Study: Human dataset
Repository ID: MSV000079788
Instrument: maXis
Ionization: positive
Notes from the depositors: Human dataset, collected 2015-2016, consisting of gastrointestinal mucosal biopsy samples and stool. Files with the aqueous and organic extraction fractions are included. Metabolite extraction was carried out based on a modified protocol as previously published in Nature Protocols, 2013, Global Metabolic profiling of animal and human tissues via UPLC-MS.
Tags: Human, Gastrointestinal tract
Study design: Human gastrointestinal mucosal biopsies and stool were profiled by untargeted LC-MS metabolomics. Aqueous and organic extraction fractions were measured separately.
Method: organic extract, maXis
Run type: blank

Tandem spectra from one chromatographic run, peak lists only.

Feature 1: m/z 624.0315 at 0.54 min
#m/e, relative abundance
622.029, 100
540.004, 12
477.987, 5
558.014, 4
475.991, 3
455.984, 3
624.032, 3
393.969, 3
415.970, 2
413.974, 2
541.005, 2
331.953, 1
351.959, 1
289.942, 1

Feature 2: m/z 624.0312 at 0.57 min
#m/e, relative abundance
622.029, 100
540.004, 14
477.988, 5
558.015, 4
475.992, 3
393.969, 3
624.031, 3
455.985, 3
413.975, 2
415.971, 2
331.952, 2
541.007, 2
351.959, 1
289.941, 1

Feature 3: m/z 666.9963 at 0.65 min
#m/e, relative abundance
622.026, 100
623.029, 18
540.004, 12
477.987, 5
393.977, 4
475.983, 3
499.985, 3
413.975, 3
582.017, 3
414.796, 3
378.426, 3
558.011, 3
437.972, 3
623.101, 2
624.033, 2
621.779, 2
621.963, 2
621.193, 2
275.969, 2
230.998, 2
106.902, 2
456.017, 2

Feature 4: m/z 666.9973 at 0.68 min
#m/e, relative abundance
622.027, 100
623.026, 23
540.006, 10
558.015, 4
192.946, 4
455.980, 4
457.991, 4
415.963, 3
602.028, 3
568.864, 3
477.985, 3
186.964, 2
292.918, 2
442.970, 2
286.082, 2
558.998, 2
613.681, 2
123.999, 2
624.039, 2
226.004, 2
602.076, 2
512.400, 2

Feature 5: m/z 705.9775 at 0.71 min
#m/e, relative abundance
644.005, 100
602.011, 37
705.971, 25
665.324, 23
404.010, 22
685.970, 17
512.904, 16
567.703, 16
518.872, 15
453.283, 15
486.806, 14
603.025, 14
703.996, 14
651.436, 14
362.939, 14
646.054, 14
153.053, 14
404.038, 14
545.346, 13
384.833, 13
622.029, 13
357.214, 13

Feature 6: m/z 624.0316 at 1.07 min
#m/e, relative abundance
622.029, 100
540.004, 12
477.988, 5
558.014, 4
393.969, 3
475.992, 3
455.986, 3
624.031, 3
413.976, 2
415.972, 2
541.006, 2
331.953, 2
351.959, 1
289.942, 1

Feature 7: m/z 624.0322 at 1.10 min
#m/e, relative abundance
622.029, 100
540.004, 11
477.988, 4
558.015, 4
393.969, 3
455.986, 3
624.032, 2
475.992, 2
413.976, 2
415.970, 2
541.006, 2
331.952, 1
351.959, 1

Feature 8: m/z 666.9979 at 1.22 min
#m/e, relative abundance
622.025, 100
623.030, 25
477.982, 12
602.021, 11
540.010, 10
401.656, 9
167.018, 8
125.988, 8
466.979, 7
414.971, 7
558.011, 7
623.450, 7
632.895, 7
155.140, 7
255.113, 7
291.938, 7
264.934, 6
527.105, 6
541.014, 6
330.066, 6
359.238, 6
458.991, 6

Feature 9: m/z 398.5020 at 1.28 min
#m/e, relative abundance
115.958, 100
133.969, 33
309.952, 31
373.966, 28
159.968, 25
247.935, 22
375.957, 20
113.962, 20
271.933, 19
327.985, 18
311.947, 17
157.971, 17
331.950, 17
376.947, 16
330.941, 16
269.939, 16
329.958, 15
117.956, 15
131.973, 14
393.972, 14
334.929, 14
186.965, 14

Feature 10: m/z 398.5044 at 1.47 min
#m/e, relative abundance
115.959, 100
247.930, 25
117.958, 21
251.928, 21
298.973, 20
204.970, 19
289.937, 18
331.954, 18
395.966, 17
133.971, 16
316.980, 16
331.006, 16
373.966, 16
126.969, 16
140.024, 16
290.928, 16
116.971, 15
311.940, 14
154.957, 14
177.983, 14
118.943, 14
159.969, 13

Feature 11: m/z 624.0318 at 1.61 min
#m/e, relative abundance
622.029, 100
540.005, 14
477.988, 5
558.014, 4
393.970, 3
475.992, 3
455.986, 3
624.032, 3
413.976, 2
415.971, 2
541.006, 2
331.953, 2
289.943, 1
351.958, 1

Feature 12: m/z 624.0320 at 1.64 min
#m/e, relative abundance
622.029, 100
540.005, 13
477.989, 4
558.014, 4
393.970, 4
455.986, 3
475.991, 3
624.032, 2
413.975, 2
331.952, 2
415.971, 2
541.005, 2
351.959, 1

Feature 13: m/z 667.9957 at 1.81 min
#m/e, relative abundance
622.026, 100
623.022, 21
624.056, 11
638.976, 7
191.133, 7
310.944, 6
333.941, 6
250.112, 6
558.023, 6
469.960, 6
341.244, 6
620.040, 6
474.102, 5
216.099, 5
184.072, 5
501.276, 5
187.112, 5
269.936, 5
411.964, 5
622.108, 5
299.826, 5
352.944, 5

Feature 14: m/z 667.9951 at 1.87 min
#m/e, relative abundance
622.028, 100
623.023, 11
539.997, 11
558.011, 10
622.118, 9
361.181, 7
367.346, 6
150.070, 6
196.101, 6
456.001, 6
446.290, 6
129.101, 5
435.729, 5
604.219, 5
185.945, 5
187.023, 5
558.050, 5
477.987, 5
510.010, 5
201.087, 5
213.082, 5
408.325, 5

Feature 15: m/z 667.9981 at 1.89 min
#m/e, relative abundance
622.028, 100
540.002, 27
623.031, 17
456.773, 8
477.986, 8
286.035, 7
148.085, 6
558.022, 6
442.761, 6
455.990, 6
125.034, 6
216.137, 6
378.833, 6
444.780, 6
373.968, 5
423.256, 5
387.153, 5
407.189, 5
621.962, 5
441.044, 5
371.962, 5
622.120, 5

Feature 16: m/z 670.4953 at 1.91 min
#m/e, relative abundance
622.024, 100
623.031, 36
323.072, 22
477.983, 21
635.925, 18
541.000, 17
243.303, 16
303.111, 15
357.056, 14
562.986, 14
596.136, 14
307.101, 14
260.064, 13
539.859, 13
427.125, 13
519.788, 13
156.098, 13
189.045, 12
235.998, 12
266.057, 12
136.086, 12
286.247, 12

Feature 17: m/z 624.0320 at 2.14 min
#m/e, relative abundance
622.029, 100
540.005, 14
477.988, 5
558.016, 4
475.992, 3
455.986, 3
393.970, 3
413.975, 3
624.032, 2
415.972, 2
541.005, 2
331.952, 2
351.959, 2
290.926, 1

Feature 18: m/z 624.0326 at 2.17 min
#m/e, relative abundance
622.029, 100
540.005, 14
477.989, 5
558.015, 4
393.968, 4
475.993, 4
624.031, 3
455.985, 3
541.006, 3
413.976, 2
415.971, 2
331.953, 2
457.982, 1
289.941, 1
351.959, 1

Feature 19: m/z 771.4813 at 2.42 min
#m/e, relative abundance
184.072, 100
771.482, 83
710.520, 12
340.299, 11
387.733, 11
341.305, 11
186.086, 10
645.479, 10
185.074, 10
641.672, 10
768.609, 9
171.940, 9
226.956, 9
700.384, 9
428.828, 9
102.089, 9
491.110, 9
551.757, 9
184.001, 8
420.753, 8
631.941, 8
691.485, 8

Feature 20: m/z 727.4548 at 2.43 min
#m/e, relative abundance
727.456, 100
339.283, 7
641.345, 6
443.732, 6
291.032, 6
121.105, 5
132.997, 5
247.244, 5
172.133, 5
341.294, 5
553.196, 5
162.905, 5
261.094, 5
636.647, 5
507.374, 5
276.967, 5
375.039, 5
463.369, 5
561.827, 5
232.081, 5
256.920, 5
337.282, 5

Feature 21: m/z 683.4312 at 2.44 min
#m/e, relative abundance
683.430, 100
184.074, 4
174.032, 4
554.412, 4
467.865, 3
165.090, 3
253.133, 3
448.658, 3
467.705, 3
502.768, 3
597.335, 3
209.085, 3
311.039, 3
536.848, 3
171.058, 3
662.780, 3
81.982, 3
395.233, 3
609.871, 3
660.831, 3
441.253, 3
197.071, 3

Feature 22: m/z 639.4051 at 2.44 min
#m/e, relative abundance
639.406, 100
214.122, 3
199.093, 3
414.749, 3
561.860, 2
184.079, 2
620.580, 2
167.108, 2
176.064, 2
382.140, 2
501.717, 2
163.088, 2
336.854, 2
491.251, 2
516.074, 2
287.146, 2
347.187, 2
226.959, 2
271.149, 2
146.856, 2
191.021, 2
213.126, 2

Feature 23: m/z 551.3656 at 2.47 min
#m/e, relative abundance
551.367, 100
367.326, 4
173.020, 4
335.130, 4
494.005, 4
465.249, 4
417.994, 3
294.248, 3
486.782, 3
164.165, 3
346.202, 3
402.223, 3
184.072, 3
270.703, 3
251.975, 3
434.109, 3
259.118, 3
303.945, 3
170.093, 3
311.294, 3
478.337, 3
117.077, 2

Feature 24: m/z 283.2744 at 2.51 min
#m/e, relative abundance
135.121, 100
121.105, 86
149.137, 75
107.090, 68
109.104, 57
139.118, 55
97.067, 48
93.073, 43
177.170, 41
125.105, 35
192.879, 31
97.104, 31
95.088, 31
233.912, 27
151.035, 26
238.887, 23
111.122, 22
153.134, 22
91.059, 21
150.033, 20
123.122, 20
98.963, 19

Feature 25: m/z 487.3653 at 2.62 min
#m/e, relative abundance
487.365, 100
208.968, 11
441.359, 11
199.130, 10
328.675, 10
400.714, 10
166.828, 10
421.975, 10
473.360, 9
279.238, 9
442.136, 9
163.009, 9
207.021, 9
233.158, 9
430.057, 9
185.114, 8
252.116, 8
315.182, 8
385.278, 8
120.087, 8
308.992, 8
186.056, 8

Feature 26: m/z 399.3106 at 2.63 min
#m/e, relative abundance
399.310, 100
115.964, 36
117.962, 28
116.972, 12
126.967, 12
332.935, 11
155.147, 11
133.966, 10
160.992, 10
373.961, 9
327.993, 9
171.044, 8
396.982, 8
247.936, 8
331.967, 8
248.926, 8
154.990, 7
114.091, 7
159.973, 7
175.002, 7
243.948, 7
298.980, 7

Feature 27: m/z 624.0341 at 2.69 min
#m/e, relative abundance
622.031, 100
540.007, 12
477.990, 5
558.017, 4
475.995, 3
393.971, 3
624.035, 3
455.989, 2
413.975, 2
415.973, 2
331.954, 2
541.008, 2
351.960, 2
457.983, 1
269.937, 1
290.927, 1

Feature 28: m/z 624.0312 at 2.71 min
#m/e, relative abundance
622.028, 100
540.004, 11
477.987, 6
558.014, 4
393.969, 4
475.992, 4
455.985, 3
413.975, 2
624.032, 2
331.952, 2
415.971, 2
541.006, 2
353.953, 1
351.959, 1
333.948, 1

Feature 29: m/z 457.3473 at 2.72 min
#m/e, relative abundance
457.346, 100
184.071, 27
219.028, 15
103.957, 15
393.283, 14
393.731, 13
414.323, 13
182.997, 13
215.036, 13
251.131, 13
182.011, 13
226.971, 13
340.310, 12
455.262, 12
256.079, 12
273.021, 12
140.992, 11
348.291, 11
151.995, 11
173.013, 11
213.076, 11
239.239, 11

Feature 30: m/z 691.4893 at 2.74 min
#m/e, relative abundance
691.488, 100
184.076, 11
504.343, 10
649.992, 8
138.058, 7
477.976, 7
440.891, 7
551.095, 7
601.999, 7
603.058, 7
635.750, 7
669.989, 7
348.879, 6
226.939, 6
639.298, 6
220.208, 6
363.244, 6
129.064, 6
507.397, 6
275.122, 6
193.077, 6
262.833, 6

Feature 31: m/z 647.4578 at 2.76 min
#m/e, relative abundance
647.462, 100
547.285, 11
310.155, 10
243.849, 10
274.088, 9
327.233, 9
225.049, 9
250.936, 9
155.969, 9
319.251, 9
346.238, 9
101.058, 9
357.209, 9
521.877, 9
606.187, 9
97.996, 8
133.061, 8
292.930, 8
586.143, 8
479.138, 8
630.659, 8
437.285, 8

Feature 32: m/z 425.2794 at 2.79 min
#m/e, relative abundance
425.279, 100
199.023, 12
333.846, 9
163.009, 8
189.008, 8
165.000, 8
271.987, 8
368.175, 8
393.241, 7
134.957, 7
169.010, 7
182.059, 7
213.044, 7
284.067, 7
158.987, 7
153.010, 7
223.103, 7
313.269, 7
132.999, 7
225.097, 7
173.010, 7
180.064, 7

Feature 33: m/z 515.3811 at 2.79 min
#m/e, relative abundance
515.381, 100
490.790, 9
385.835, 8
131.031, 7
402.743, 7
430.222, 7
132.020, 6
256.881, 6
300.128, 6
327.229, 6
246.831, 6
332.257, 6
357.163, 6
379.733, 6
511.920, 5
195.033, 5
391.128, 5
500.939, 5
385.714, 5
390.990, 5
221.982, 5
328.798, 5

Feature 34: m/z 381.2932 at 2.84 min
#m/e, relative abundance
338.339, 100
214.256, 98
381.289, 63
282.273, 59
137.131, 38
275.746, 38
121.088, 37
128.144, 37
185.010, 37
225.221, 36
340.234, 36
114.095, 35
309.192, 35
171.103, 35
174.986, 35
276.162, 34
113.040, 34
109.096, 32
193.198, 32
100.080, 32
177.170, 32
271.134, 32

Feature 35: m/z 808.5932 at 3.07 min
#m/e, relative abundance
184.075, 100
146.985, 23
808.593, 21
603.539, 15
749.517, 15
750.518, 13
626.533, 12
604.551, 11
625.523, 10
465.246, 8
628.521, 8
623.507, 7
751.529, 7
208.002, 6
125.000, 6
606.565, 6
627.536, 5
739.918, 5
100.977, 5
750.578, 5
183.783, 5
203.190, 5

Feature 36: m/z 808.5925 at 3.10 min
#m/e, relative abundance
184.076, 100
146.984, 35
808.598, 33
625.523, 28
208.005, 20
626.529, 17
749.518, 16
750.524, 16
603.548, 12
125.005, 11
465.249, 10
751.512, 9
184.890, 8
98.068, 8
713.970, 8
164.914, 8
325.025, 7
627.525, 7
137.134, 7
752.559, 7
605.562, 7
273.171, 7

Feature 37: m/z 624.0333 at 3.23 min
#m/e, relative abundance
622.029, 100
540.006, 14
477.989, 6
558.015, 5
393.971, 4
624.031, 3
475.993, 3
455.985, 3
413.975, 3
541.007, 2
331.953, 2
415.972, 2
289.943, 2
351.961, 2
416.956, 1
329.957, 1
395.967, 1
269.937, 1
353.958, 1
309.952, 1

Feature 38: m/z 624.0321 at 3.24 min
#m/e, relative abundance
622.029, 100
540.005, 15
477.988, 6
558.015, 4
475.992, 4
455.986, 4
393.970, 3
331.953, 3
624.032, 3
413.976, 3
415.971, 2
351.960, 2
289.943, 2
541.009, 1
269.935, 1
125.990, 1
395.964, 1
274.929, 1

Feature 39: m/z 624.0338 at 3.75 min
#m/e, relative abundance
622.029, 100
540.005, 13
477.988, 5
558.014, 4
393.970, 4
475.993, 3
455.985, 3
415.970, 2
624.031, 2
413.976, 2
541.007, 2
331.954, 2
351.960, 1
289.943, 1
457.983, 1

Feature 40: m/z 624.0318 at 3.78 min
#m/e, relative abundance
622.029, 100
540.005, 14
477.990, 6
558.016, 5
393.970, 5
475.993, 3
455.987, 3
415.973, 3
624.034, 2
413.977, 2
331.952, 2
351.960, 2
541.010, 2
457.983, 1
269.936, 1
291.938, 1

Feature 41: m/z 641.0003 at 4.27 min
#m/e, relative abundance
602.017, 100
518.002, 21
133.132, 18
531.069, 16
470.745, 16
140.078, 15
528.091, 15
520.003, 15
561.087, 15
519.076, 14
307.989, 14
418.729, 14
540.009, 14
437.211, 14
523.406, 14
195.116, 13
412.391, 13
603.037, 13
546.061, 13
617.957, 13
339.189, 13
397.734, 13

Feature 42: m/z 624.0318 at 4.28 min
#m/e, relative abundance
622.029, 100
540.004, 13
477.987, 6
558.014, 4
393.969, 4
475.992, 3
455.986, 3
413.974, 3
624.032, 2
351.958, 2
415.972, 2
541.007, 2
331.953, 2
289.943, 1
457.980, 1

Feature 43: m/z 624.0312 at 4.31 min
#m/e, relative abundance
622.029, 100
540.004, 13
477.987, 5
558.014, 4
393.969, 3
475.992, 3
455.985, 3
624.032, 3
413.974, 2
415.972, 2
331.953, 2
541.007, 2
351.958, 1
289.942, 1
457.979, 1

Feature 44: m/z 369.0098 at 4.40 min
#m/e, relative abundance
313.941, 100
247.935, 63
271.937, 60
167.998, 58
274.928, 52
269.933, 50
353.956, 44
297.989, 42
173.866, 41
333.941, 40
338.941, 38
265.942, 38
229.918, 37
289.947, 37
227.927, 36
228.910, 36
331.953, 35
332.942, 34
244.926, 33
355.954, 33
131.978, 31
208.875, 29

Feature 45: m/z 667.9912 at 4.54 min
#m/e, relative abundance
622.026, 100
623.034, 20
540.011, 19
624.031, 8
175.980, 6
602.019, 5
548.166, 5
248.978, 5
593.250, 5
358.887, 5
422.863, 5
453.325, 5
658.119, 5
272.030, 5
461.693, 5
473.967, 5
105.892, 5
552.634, 5
455.997, 4
394.958, 4
413.975, 4
622.754, 4

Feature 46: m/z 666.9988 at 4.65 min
#m/e, relative abundance
622.025, 100
623.029, 17
540.004, 11
602.016, 6
520.046, 5
624.014, 5
393.973, 5
455.990, 5
558.015, 5
110.072, 4
484.581, 4
415.967, 4
308.049, 4
508.193, 4
486.276, 4
230.974, 4
285.181, 4
561.176, 4
291.995, 4
477.990, 4
581.952, 4
372.863, 4

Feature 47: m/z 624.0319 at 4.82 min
#m/e, relative abundance
622.028, 100
540.005, 10
477.987, 5
558.014, 4
475.990, 3
393.969, 3
455.986, 2
624.029, 2
415.970, 2
413.975, 2
331.952, 2
541.007, 2
351.960, 1
289.943, 1

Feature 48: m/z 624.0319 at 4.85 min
#m/e, relative abundance
622.029, 100
540.005, 10
477.987, 4
558.014, 4
475.991, 3
393.969, 3
455.986, 2
624.031, 2
331.953, 2
413.976, 2
415.971, 2
541.006, 2
351.958, 1
289.942, 1

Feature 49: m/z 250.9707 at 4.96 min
#m/e, relative abundance
115.959, 100
133.969, 30
113.966, 23
116.959, 15
184.962, 12
141.962, 10
189.978, 9
117.868, 9
185.923, 9
140.120, 8
232.078, 8
124.094, 8
166.013, 8
235.940, 8
227.957, 8
97.992, 7
139.054, 7
134.974, 7
151.978, 7
153.937, 7
216.918, 7
116.999, 7

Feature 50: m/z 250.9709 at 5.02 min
#m/e, relative abundance
115.958, 100
133.969, 15
113.967, 11
97.992, 8
114.961, 8
116.963, 7
117.961, 7
221.000, 7
168.921, 7
172.932, 7
186.935, 7
186.977, 7
208.946, 7
132.106, 7
201.911, 7
217.897, 7
185.933, 6
237.913, 6
247.091, 6
99.989, 6
192.907, 6
201.078, 6

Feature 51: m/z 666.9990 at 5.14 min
#m/e, relative abundance
622.025, 100
623.027, 18
540.004, 12
624.026, 11
457.976, 5
602.017, 5
623.104, 5
413.975, 4
477.988, 4
347.020, 4
455.993, 4
414.008, 3
112.048, 3
413.203, 3
290.000, 3
329.961, 3
371.763, 3
323.208, 3
368.795, 3
412.202, 3
558.011, 3
638.197, 3

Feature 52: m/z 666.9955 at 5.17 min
#m/e, relative abundance
622.025, 100
623.024, 20
540.004, 12
602.019, 11
624.039, 6
477.994, 6
289.941, 6
622.163, 6
455.987, 5
435.982, 5
415.971, 5
558.004, 5
666.997, 5
357.913, 5
112.050, 4
333.953, 4
386.876, 4
512.580, 4
416.726, 4
435.493, 4
379.750, 4
371.970, 4

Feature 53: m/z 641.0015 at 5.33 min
#m/e, relative abundance
602.020, 100
562.014, 17
582.019, 16
502.362, 15
603.018, 14
297.987, 14
310.937, 14
344.913, 13
310.013, 13
518.995, 13
401.163, 12
270.070, 12
310.216, 12
395.980, 12
453.826, 11
400.005, 11
541.996, 11
558.703, 11
540.009, 11
454.796, 11
461.920, 11
512.995, 11

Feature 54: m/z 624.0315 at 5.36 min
#m/e, relative abundance
622.029, 100
540.005, 12
477.987, 5
558.015, 4
393.969, 4
475.992, 3
455.985, 3
624.031, 2
413.975, 2
415.971, 2
331.953, 2
351.959, 2
541.006, 2
287.945, 1
289.943, 1

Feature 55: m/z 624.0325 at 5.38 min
#m/e, relative abundance
622.029, 100
540.005, 13
477.988, 6
475.992, 4
558.014, 4
393.970, 4
455.986, 3
413.976, 2
624.031, 2
415.971, 2
351.958, 2
331.953, 2
541.007, 2
289.942, 1
457.982, 1

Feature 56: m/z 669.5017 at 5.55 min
#m/e, relative abundance
622.025, 100
623.028, 30
624.027, 20
540.006, 20
536.001, 15
602.022, 14
475.989, 13
327.180, 11
139.075, 11
384.834, 11
115.957, 11
391.826, 11
249.889, 11
257.085, 10
200.158, 10
539.052, 10
229.123, 10
289.944, 10
248.982, 10
415.976, 10
395.209, 9
537.848, 9

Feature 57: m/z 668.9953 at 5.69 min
#m/e, relative abundance
622.027, 100
623.026, 24
558.020, 12
354.971, 10
621.967, 10
624.038, 10
540.004, 10
194.956, 9
152.053, 9
374.739, 8
261.168, 8
381.864, 8
646.308, 8
438.868, 8
633.331, 8
268.202, 7
433.980, 7
315.119, 7
433.893, 7
509.996, 7
540.996, 7
455.990, 7

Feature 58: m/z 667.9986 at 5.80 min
#m/e, relative abundance
622.028, 100
477.991, 16
623.027, 15
540.996, 13
540.006, 13
455.991, 11
428.951, 10
102.069, 10
235.290, 10
408.747, 10
621.779, 10
480.965, 9
622.135, 9
249.179, 9
487.149, 9
352.933, 9
293.908, 8
322.248, 8
537.995, 8
602.005, 8
237.114, 8
186.995, 7

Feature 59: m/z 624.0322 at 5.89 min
#m/e, relative abundance
622.029, 100
540.005, 14
477.988, 5
558.015, 4
475.993, 3
393.968, 3
455.986, 2
331.952, 2
413.975, 2
624.032, 2
415.971, 2
351.959, 1
541.004, 1

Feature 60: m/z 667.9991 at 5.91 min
#m/e, relative abundance
622.026, 100
623.029, 20
393.963, 10
624.020, 8
541.000, 6
244.172, 6
371.238, 6
523.761, 6
503.071, 6
582.017, 6
266.937, 6
168.971, 5
437.162, 5
184.981, 5
152.054, 5
432.499, 5
486.728, 5
227.127, 5
433.987, 5
363.118, 5
477.981, 5
336.941, 5

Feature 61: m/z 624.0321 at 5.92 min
#m/e, relative abundance
622.029, 100
540.005, 13
477.988, 4
558.015, 4
455.987, 3
393.970, 3
624.032, 2
475.991, 2
331.954, 2
415.971, 2
541.008, 2
351.959, 2
413.976, 2

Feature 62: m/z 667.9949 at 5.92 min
#m/e, relative abundance
622.027, 100
539.998, 16
623.034, 15
602.018, 11
408.819, 9
477.991, 9
540.010, 9
621.962, 8
624.039, 8
476.981, 8
306.899, 8
212.911, 7
239.975, 7
416.962, 7
539.112, 7
378.713, 7
507.275, 7
583.983, 7
348.871, 7
413.976, 7
550.632, 7
185.011, 6

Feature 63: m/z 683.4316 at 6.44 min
#m/e, relative abundance
683.429, 100
404.086, 11
154.050, 10
206.004, 10
400.128, 10
474.764, 10
400.088, 9
133.089, 9
341.154, 9
167.100, 9
183.069, 9
164.021, 9
404.714, 9
435.277, 9
574.839, 9
179.002, 8
298.996, 8
396.918, 8
265.724, 8
270.963, 8
434.958, 8
657.442, 8
